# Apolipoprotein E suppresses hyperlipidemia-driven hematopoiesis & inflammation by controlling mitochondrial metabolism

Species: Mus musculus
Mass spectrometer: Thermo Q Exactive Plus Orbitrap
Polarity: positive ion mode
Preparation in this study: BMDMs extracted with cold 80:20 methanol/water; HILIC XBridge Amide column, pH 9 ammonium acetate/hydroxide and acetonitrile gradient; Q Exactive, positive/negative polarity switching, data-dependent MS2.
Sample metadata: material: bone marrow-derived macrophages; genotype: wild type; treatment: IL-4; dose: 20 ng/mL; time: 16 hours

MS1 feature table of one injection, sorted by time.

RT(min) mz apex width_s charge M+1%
3.86 526.314 2.4e5 7 - -
3.86 661.530 2.3e5 9 - -
3.86 466.329 2.3e5 7 - -
3.86 631.955 2.2e5 9 - -
3.86 373.062 2.1e5 9 - -
3.86 476.307 2.1e5 7 - -
3.86 176.071 2.0e5 9 - -
3.86 651.745 2.0e5 12 - -
3.86 526.293 2.0e5 7 - -
3.86 627.596 2.0e5 10 - -
3.86 528.309 1.8e5 7 - -
3.86 304.248 1.8e5 7 - -
3.86 627.797 1.8e5 9 - -
3.86 641.206 1.7e5 12 - -
3.86 302.305 1.7e5 12 - -
3.86 665.753 1.7e5 10 - -
3.86 686.556 1.6e5 10 - -
3.86 697.562 1.5e5 10 - -
3.86 656.748 1.5e5 9 - -
3.86 660.508 1.3e5 9 - -
3.86 697.312 1.2e5 9 - -
3.86 681.178 8.0e4 7 - -
3.89 656.415 6.8e5 14 - -
3.89 654.113 5.4e5 10 - -
3.89 645.208 4.7e5 12 - -
3.89 654.213 4.0e5 12 - -
3.89 676.325 4.0e5 10 - -
3.89 675.646 3.8e5 14 - -
3.89 641.739 3.6e5 12 - -
3.89 632.099 3.2e5 10 - -
3.89 684.830 3.2e5 9 - -
3.89 636.703 3.1e5 10 - -
3.89 645.508 3.1e5 10 - -
3.89 631.844 2.8e5 10 - -
3.89 645.107 2.6e5 10 2 81
3.89 497.236 2.5e5 7 - -
3.89 636.303 2.4e5 12 2 78
3.89 453.210 2.4e5 7 - -
3.89 698.038 2.3e5 10 - -
3.89 632.301 2.1e5 9 - -
3.89 626.841 2.0e5 10 - -
3.89 631.999 1.9e5 12 - -
3.89 626.729 1.8e5 8 - -
3.89 623.294 1.5e5 10 - -
3.89 690.211 1.0e5 10 - -
3.98 136.940 2.1e5 12 - -
4.01 120.966 1.8e5 15 - -
4.03 222.005 1.2e5 20 - -
4.03 146.019 1.0e5 19 - -
4.06 222.055 7.6e5 29 1 9
4.06 206.077 5.0e5 30 - -
4.06 241.049 2.7e5 24 - -
4.06 114.091 2.4e5 61 - -
4.06 199.039 1.5e5 24 - -
4.06 208.075 7.0e4 20 - -
4.09 321.131 2.2e5 23 - -
4.09 200.023 1.7e5 19 - -
4.09 332.242 1.6e5 40 - -
4.09 225.072 1.5e5 32 - -
4.09 365.156 1.4e5 20 - -
4.09 210.170 1.2e5 29 - -
4.09 224.088 1.2e5 25 - -
4.09 409.183 1.1e5 15 - -
4.09 235.077 9.4e4 28 - -
4.12 231.120 3.3e5 20 - -
4.12 253.175 2.9e5 18 - -
4.12 183.061 2.4e5 30 - -
4.14 301.212 2.5e5 59 - -
4.14 72.081 2.4e5 113 - -
4.14 279.156 1.5e5 30 - -
4.14 273.168 1.4e5 32 - -
4.14 102.055 1.3e5 45 - -
4.14 187.094 9.1e4 8 - -
4.14 146.060 8.8e4 18 - -
4.14 243.928 7.7e4 12 - -
4.17 192.159 1.6e6 23 1 9
4.17 233.078 1.6e6 27 1 8
4.17 388.253 1.5e6 27 1 17
4.17 261.131 1.2e6 25 1 11
4.17 225.029 1.1e6 45 - -
4.17 146.165 1.1e6 34 1 9
4.17 277.104 5.7e5 23 - -
4.17 253.191 5.4e5 28 - -
4.17 251.185 5.3e5 51 - -
4.17 287.196 5.1e5 44 1 16
4.17 182.081 4.4e5 20 - -
4.17 305.157 4.2e5 20 - -
4.17 285.228 4.0e5 22 - -
4.17 520.332 3.2e5 30 1 30
4.17 226.165 3.1e5 25 - -
4.17 150.055 2.9e5 17 - -
4.17 209.138 2.8e5 30 - -
4.17 315.227 2.4e5 54 - -
4.17 283.094 2.2e5 85 - -
4.17 180.109 2.1e5 49 - -
4.17 295.131 1.8e5 56 - -
4.17 182.139 1.7e5 25 - -
4.17 265.141 1.6e5 34 - -
4.17 268.103 1.4e5 56 - -
4.17 265.191 1.4e5 22 - -
